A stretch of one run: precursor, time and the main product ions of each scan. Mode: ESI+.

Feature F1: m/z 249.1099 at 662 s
m/e:
61.0249 90.9703 100.0770 100.1010 137.0573 192.9988 197.2256 214.9903 249.1136
height:
0.206 0.734 0.626 0.119 0.522 0.378 0.087 0.785 1.000

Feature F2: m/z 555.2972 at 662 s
m/e:
68.0595 127.0972 153.9466 226.9524 272.0265 289.2315 305.9109 323.1457 353.9227 363.1508 363.1767 369.0748 380.8775 381.0744 393.0123 393.1557 397.0018 401.7829 401.8314 425.1121 425.6575 425.6792 428.2376 428.6847 453.3742 453.4737 453.8382 455.0056 461.5609 479.7141 479.8008 487.2763 487.3775 496.9324 496.9730 555.2982
height:
0.021 0.059 0.067 0.060 0.147 0.009 0.085 0.020 0.012 0.031 0.012 0.007 0.023 0.009 0.099 0.041 0.077 0.119 0.014 0.023 0.025 0.008 0.037 0.086 0.142 0.008 0.064 0.016 0.033 0.020 0.041 0.132 0.006 0.073 0.018 1.000

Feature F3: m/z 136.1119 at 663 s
m/e:
76.9976 81.9377 82.0175 120.0803 120.9531 120.9811 121.0369 136.1093
height:
0.236 1.000 0.113 0.306 0.250 0.046 0.355 0.548

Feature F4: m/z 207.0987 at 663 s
m/e:
78.9486 79.0116 83.0198 83.0503 87.0417 93.0700 93.0977 95.8668 98.0406 106.0139 118.0252 119.8369 122.9673 136.9811 139.0036 143.0191 184.9398
height:
0.601 0.798 0.328 0.050 0.450 0.639 0.056 0.107 0.135 0.929 1.000 0.103 0.621 0.357 0.388 0.136 0.114

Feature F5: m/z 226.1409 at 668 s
m/e:
70.9564 83.0474 84.0817 84.1095 90.9732 92.8808 95.0484 99.9681 138.9775 139.0227 141.0900 141.1534 145.9378 149.0603 149.0941 189.0432 193.0837
height:
0.399 0.300 0.560 0.049 0.202 0.396 0.359 0.426 1.000 0.060 0.656 0.044 0.120 0.552 0.376 0.168 0.726

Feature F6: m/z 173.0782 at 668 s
m/e:
61.9773 85.0625 85.9438 88.0130 90.9038 90.9311 96.9599 96.9896 98.9246 100.9305 101.9405 124.9557 131.9300 132.9002 134.8914 134.9143 138.9484 138.9789
height:
0.070 0.418 0.122 0.548 1.000 0.065 0.730 0.083 0.090 0.665 0.417 0.096 0.096 0.418 0.287 0.044 0.365 0.058

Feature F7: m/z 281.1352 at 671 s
m/e:
89.0615 108.9953 127.9483 129.1041 129.1714 136.0614 140.9174 140.9504 151.0752 161.1292 170.0469 192.1385 204.9025 206.1221 212.9435 217.1149 249.1070 249.1447 262.8604 263.0534 263.1182 265.1416 281.1356
height:
0.117 0.061 0.182 0.116 0.079 0.073 0.588 0.066 0.347 0.324 0.454 0.072 0.588 0.449 0.217 0.187 0.928 0.257 0.279 0.583 0.075 0.468 1.000

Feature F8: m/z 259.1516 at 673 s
m/e:
69.0709 69.1011 70.0646 70.0882 84.9600 116.1206 123.8387 123.8501 141.1112 141.1488 167.0700 188.9064 214.0723 225.8565 226.1315 226.2572 227.0742 230.0987 239.8307 240.8825 259.1520
height:
0.104 0.008 0.170 0.008 0.108 0.009 0.043 0.012 0.035 0.011 0.054 0.078 0.047 0.019 0.012 0.019 0.020 0.020 0.022 0.027 1.000

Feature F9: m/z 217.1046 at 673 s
m/e:
84.9595 85.0116 100.1120 100.1317 104.9840 111.0417 136.9198 177.1186 177.1600 199.1864 217.1061
height:
1.000 0.048 0.616 0.163 0.734 0.138 0.341 0.496 0.041 0.382 0.747

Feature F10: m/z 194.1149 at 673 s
m/e:
83.8667 91.9908 93.9741 104.9600 124.0432 149.0274 149.0858 176.9214
height:
0.192 0.324 0.291 0.800 0.616 1.000 0.044 0.630

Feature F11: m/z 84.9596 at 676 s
m/e:
79.9400 79.9816
height:
1.000 0.047

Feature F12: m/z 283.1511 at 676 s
m/e:
81.0669 115.9687 119.0158 119.0384 167.0344 167.0879 167.8558 182.1436 184.8960 194.8634 194.9059 195.0302 195.1960 201.9794 204.0008 207.8818 215.0578 240.1021 263.2359 265.0981 265.1160 265.1364 265.1574 266.1410 283.1507
height:
0.137 0.012 0.059 0.010 0.187 0.019 0.015 0.016 0.018 0.093 0.009 0.083 0.023 0.008 0.055 0.067 0.094 0.038 0.010 0.052 0.092 0.100 0.042 0.047 1.000

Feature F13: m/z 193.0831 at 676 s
m/e:
82.0147 83.0477 84.9589 89.0593 95.0838 98.9734 104.9583 122.9664 133.0604 135.0434 140.9559 150.1720 151.1208 159.9300
height:
0.296 0.119 1.000 0.105 0.243 0.168 0.162 0.148 0.220 0.377 0.284 0.041 0.130 0.080

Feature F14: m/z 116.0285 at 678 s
m/e:
60.9853 72.0817 86.0170 86.0540
height:
0.738 0.186 1.000 0.071

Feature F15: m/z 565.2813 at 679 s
m/e:
61.0009 80.9461 98.9160 105.8873 112.8944 171.1497 216.1219 266.1535 267.8806 282.0378 282.0703 291.1167 306.1488 346.2919 356.7469 360.9696 383.1864 400.2988 401.1925 401.2542 420.8607 434.8296 435.1703 448.1848 450.9431 462.8303 470.8703 512.7693 519.0861 530.0486 530.8414 532.5109 541.5729 548.0563 548.5175 565.2820
height:
0.021 0.037 0.081 0.016 0.087 0.068 0.059 0.104 0.011 0.097 0.011 0.104 0.083 0.025 0.022 0.117 0.097 0.074 0.141 0.010 0.079 0.016 0.070 0.056 0.014 0.118 0.106 0.014 0.013 0.066 0.117 0.016 0.011 0.011 0.022 1.000

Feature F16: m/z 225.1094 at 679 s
m/e:
68.0555 90.9775 97.0630 97.1060 98.9591 99.0041 114.0900 114.1104 122.9885 126.1243 139.8822 156.8883 163.1113 163.1579 170.9596 194.1175 210.1241 212.0836
height:
0.260 1.000 0.777 0.044 0.781 0.071 0.425 0.098 0.347 0.473 0.404 0.446 0.920 0.054 0.320 0.470 0.476 0.400

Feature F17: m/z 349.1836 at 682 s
m/e:
60.0793 70.8935 84.0817 84.1134 90.9735 157.1305 182.9037 213.1467 213.1785 213.9291 216.1294 228.0847 238.1328 253.8696 258.8920 260.7712 260.8477 265.7232 276.9284 287.0478 290.1318 305.2043 314.0964 316.1113 333.1638 337.6965 349.1802
height:
0.042 0.022 0.189 0.012 0.072 0.125 0.056 0.071 0.012 0.051 0.044 0.046 0.114 0.223 0.048 0.091 0.081 0.015 0.022 0.055 0.020 0.045 0.026 0.035 0.087 0.025 1.000

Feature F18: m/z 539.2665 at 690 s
m/e:
68.9113 74.0581 86.0961 169.1320 183.1446 186.0839 200.9538 202.1035 209.0912 213.0383 238.1546 244.1031 286.9005 288.9227 342.2330 345.1729 365.8100 375.1570 379.9686 381.1520 386.7132 405.0804 407.8831 411.2517 427.9042 467.1557 472.9608 480.9545 496.8607 497.3056 497.3454 539.2645
height:
0.017 0.043 0.112 0.053 0.122 0.037 0.120 0.038 0.041 0.066 0.061 0.079 0.054 0.046 0.056 0.030 0.117 0.051 0.085 0.091 0.018 0.047 0.020 0.049 0.051 0.030 0.020 0.051 0.037 0.031 0.094 1.000

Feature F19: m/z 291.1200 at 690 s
m/e:
84.9571 91.0117 142.1180 160.1304 164.9282 184.1397 184.1987 199.2317 203.0539 203.0782 214.0382 214.0662 219.1548 224.8506 224.8629 232.1316 232.1827 271.1619 291.1172
height:
0.074 0.110 0.262 1.000 0.571 0.730 0.049 0.045 0.808 0.142 0.213 0.078 0.062 0.103 0.064 0.628 0.056 0.760 0.425

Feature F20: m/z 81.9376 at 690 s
m/e:
77.6894 81.9370
height:
0.251 1.000

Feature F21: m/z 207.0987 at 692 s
m/e:
69.0432 81.0031 84.9568 85.1215 98.9855 99.0145 136.9840 163.1085 166.9389
height:
0.105 0.547 0.163 0.112 1.000 0.111 0.499 0.672 0.385

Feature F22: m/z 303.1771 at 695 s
m/e:
82.0726 82.1056 85.0276 85.0565 111.0387 112.0493 116.1523 162.1995 205.1302 205.2052 231.0817 252.9280 253.0484 286.2339 303.1783
height:
0.187 0.013 0.268 0.025 0.192 0.079 0.041 0.016 0.013 0.013 0.063 0.072 0.093 0.061 1.000

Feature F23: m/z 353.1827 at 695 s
m/e:
70.0640 90.9739 97.0835 110.0598 128.0566 128.0799 129.0892 137.0924 139.0465 160.0426 179.0347 195.1449 195.2317 198.1439 204.2096 204.2246 209.0807 222.1452 222.1977 234.9146 234.9555 265.1388 265.1918 266.1031 267.1537 283.1725 288.3142 336.8211 342.7296 345.0171
height:
0.757 0.459 0.822 0.529 0.777 0.089 0.474 0.335 0.238 0.285 0.313 0.078 0.045 0.796 0.156 0.083 0.593 1.000 0.091 0.722 0.107 0.730 0.051 0.398 0.149 0.319 0.605 0.199 0.100 0.205

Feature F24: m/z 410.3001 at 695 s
m/e:
89.9309 112.1087 112.1234 120.0802 126.0766 136.0610 136.0827 153.0052 164.0572 184.1339 195.8941 197.1634 209.1618 211.0572 211.1767 214.1424 216.0879 227.1764 227.9674 228.1750 232.9414 233.8875 235.2195 239.0995 240.1223 240.8789 269.8742 271.9746 290.8800 293.1338 294.7191 349.0847 370.8513 382.8029 393.4473 410.2982
height:
0.055 0.056 0.027 0.135 0.438 0.199 0.036 0.061 0.096 0.228 0.050 0.274 0.105 0.043 0.279 0.158 0.298 0.108 0.137 0.074 0.031 0.030 0.074 0.042 0.033 0.255 0.133 0.381 0.102 0.245 0.043 0.164 0.100 0.024 0.095 1.000

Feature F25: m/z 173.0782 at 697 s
m/e:
72.9868 90.9016 96.0793 96.9596 97.0031 97.9701 101.9391 101.9789 130.9422 131.9264
height:
0.696 0.170 1.000 0.917 0.053 0.441 0.984 0.053 0.634 0.233

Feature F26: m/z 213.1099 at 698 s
m/e:
68.9949 69.0302 88.0729 92.8988 98.0334 121.9548 140.9185 140.9422 171.1137 173.8416
height:
1.000 0.063 0.422 0.428 0.632 0.190 0.364 0.079 0.432 0.121

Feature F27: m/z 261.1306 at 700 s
m/e:
70.0650 80.9502 80.9898 84.9594 86.0022 139.0381 201.9279 203.0683 206.1234 207.9888 211.2445 261.1300
height:
0.107 0.166 0.010 0.078 0.079 0.050 0.080 0.102 0.037 0.008 0.011 1.000

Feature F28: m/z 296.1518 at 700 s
m/e:
69.0693 96.9582 96.9817 96.9997 138.0124 175.8683 175.9119 207.9988 211.0888 213.0873 214.1053 214.1507 218.8821 239.0243 240.1237 244.1115 256.9371 267.1519 267.7881 268.7056 279.1503
height:
0.622 0.884 0.111 0.055 0.297 0.470 0.093 0.314 0.543 0.323 0.771 0.082 0.203 0.244 1.000 0.319 0.060 0.392 0.318 0.263 0.132

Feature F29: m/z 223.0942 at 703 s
m/e:
73.0647 73.0893 80.9466 90.9732 91.0531 95.0871 132.9955 135.0469 137.9632 137.9881 138.9602 140.9507 145.0993 148.9091 150.0241 165.0834 166.0358 166.0727 166.9931 167.0102 181.8663
height:
0.897 0.108 0.393 0.262 0.260 0.221 0.274 1.000 0.199 0.051 0.660 0.075 0.689 0.419 0.195 0.231 0.392 0.041 0.234 0.064 0.119

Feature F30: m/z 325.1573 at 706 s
m/e:
64.9769 72.0789 80.9476 106.0637 109.9688 110.9660 129.9887 153.1270 165.0835 165.1096 184.0964 184.1316 197.0201 205.0808 227.0916 240.9272 243.0066 254.9984 255.0733 273.9482 280.9291 280.9759 298.1132 316.1750 325.1616
height:
0.283 0.137 0.293 0.067 0.293 0.071 0.159 0.112 0.312 0.035 0.370 0.024 0.280 0.143 0.211 0.446 0.175 0.553 0.031 0.032 0.281 0.039 0.121 0.285 1.000

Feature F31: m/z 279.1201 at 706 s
m/e:
71.0666 90.0638 121.1046 144.0842 145.9211 159.0452 177.0859 181.0856 181.1184 187.0752 198.9377 199.0032 200.7737 222.0509 223.1234 233.0635 245.0146 251.1518 251.1685 268.0474 268.1128 273.7937 279.1188
height:
0.393 0.221 0.089 0.279 0.051 0.148 0.119 0.264 0.041 0.229 0.615 0.037 0.099 0.272 0.146 0.101 0.109 0.061 0.041 0.477 0.034 0.132 1.000

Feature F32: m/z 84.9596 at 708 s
m/e:
79.9417 79.9645
height:
1.000 0.137

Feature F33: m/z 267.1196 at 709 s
m/e:
75.0426 110.0664 112.9884 113.9631 123.0410 128.9589 130.0488 130.0833 130.1095 135.1142 138.0642 169.0439 187.1204 187.1511 197.0736 204.9059 206.1432 249.1106 267.1222
height:
0.306 0.473 0.740 0.574 0.099 0.170 1.000 0.135 0.073 0.308 0.617 0.485 0.297 0.058 0.205 0.085 0.051 0.254 0.413

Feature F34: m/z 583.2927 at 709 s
m/e:
70.0623 72.0794 116.0145 147.0778 198.0845 214.9186 223.9697 235.0661 298.1748 325.8280 332.0169 383.1685 388.3640 398.6516 400.2456 404.8185 438.8459 472.1400 510.7682 520.7548 525.4189 530.9146 537.4338 539.7770 546.9945 547.6296 549.9527 559.0204 559.2955 562.5729 565.2905 565.9352 583.2875
height:
0.188 0.326 0.363 0.362 0.267 0.206 0.081 0.089 0.255 0.055 0.049 0.083 0.247 0.080 0.086 0.089 0.224 0.105 0.117 0.281 0.309 0.068 0.091 0.075 0.066 0.047 0.069 0.269 0.455 0.088 0.100 0.098 1.000

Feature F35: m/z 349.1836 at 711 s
m/e:
90.8969 120.0787 120.1266 121.0683 130.0477 133.9319 163.0697 163.1006 179.1022 179.1233 189.0718 193.0854 209.7813 215.1825 225.0238 235.1398 236.8980 244.8676 256.8466 256.8800 292.1199 305.1728 309.0261 333.0562 333.1424 333.1847 343.6703 349.1827
height:
0.019 0.180 0.014 0.132 0.080 0.023 0.177 0.018 0.092 0.150 0.079 0.039 0.030 0.025 0.041 0.080 0.068 0.025 0.072 0.016 0.096 0.062 0.122 0.071 0.123 0.021 0.020 1.000

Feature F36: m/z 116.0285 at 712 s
m/e:
72.9352 72.9860 73.0005 73.0360 74.9362
height:
0.569 1.000 0.234 0.051 0.052

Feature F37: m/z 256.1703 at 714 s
m/e:
84.9601 84.9928 90.0613 116.9048 118.8689 123.1160 133.0854 162.0917 189.0424 189.0693 191.0606 256.1671
height:
0.255 0.013 0.101 0.147 0.019 0.095 0.132 0.123 0.062 0.016 0.064 1.000

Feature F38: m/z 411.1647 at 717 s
m/e:
70.0726 82.0963 102.0896 154.0169 167.0015 181.0441 224.9073 228.8129 231.0813 267.2252 267.3097 274.8726 290.8138 298.1650 301.7783 303.2126 306.9720 306.9922 342.8429 360.2690 367.6922 368.1885 371.1702 371.2054 375.8344 377.8586 393.2433 411.1590
height:
0.015 0.017 0.038 0.099 0.029 0.043 0.161 0.027 0.043 0.024 0.013 0.091 0.011 0.057 0.028 0.019 0.031 0.020 0.015 0.066 0.015 0.109 0.091 0.014 0.012 0.022 0.072 1.000

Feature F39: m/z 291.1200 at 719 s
m/e:
70.9799 71.0282 81.0837 100.0750 100.1028 105.0326 105.0548 111.1420 129.0210 129.0686 131.0064 156.0908 160.1288 160.9920 161.0186 220.8769 238.1634 251.0520 256.8797 256.9464 272.8618 291.1181
height:
0.220 0.027 0.053 0.275 0.021 0.209 0.032 0.047 0.234 0.013 0.089 0.124 0.171 0.142 0.020 0.227 0.023 0.186 0.284 0.020 0.045 1.000

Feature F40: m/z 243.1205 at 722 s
m/e:
64.9769 95.0518 111.0783 116.0496 116.0807 116.9629 118.0026 118.0233 160.8947 160.9906 161.0381 174.0835 199.0720 200.1398 207.0954 209.1177 210.1857 243.1184
height:
0.504 0.285 0.076 0.479 0.041 0.421 0.434 0.093 0.119 1.000 0.042 0.415 0.189 0.722 0.574 0.509 0.413 0.466

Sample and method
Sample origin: Homo sapiens
MS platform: 6540 Q-TOF LC/MS
Sample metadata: material: MAIT cells (CD161+ TCR Va7.2+), intracellular extract; time: 16 h; treatment: IL-12/IL-18 plus anti-CD3/CD28
Dataset: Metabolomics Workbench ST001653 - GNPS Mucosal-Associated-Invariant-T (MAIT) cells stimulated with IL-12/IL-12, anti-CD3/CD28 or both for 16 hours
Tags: GNPS, Metabolomics, Metabolomics Workbench
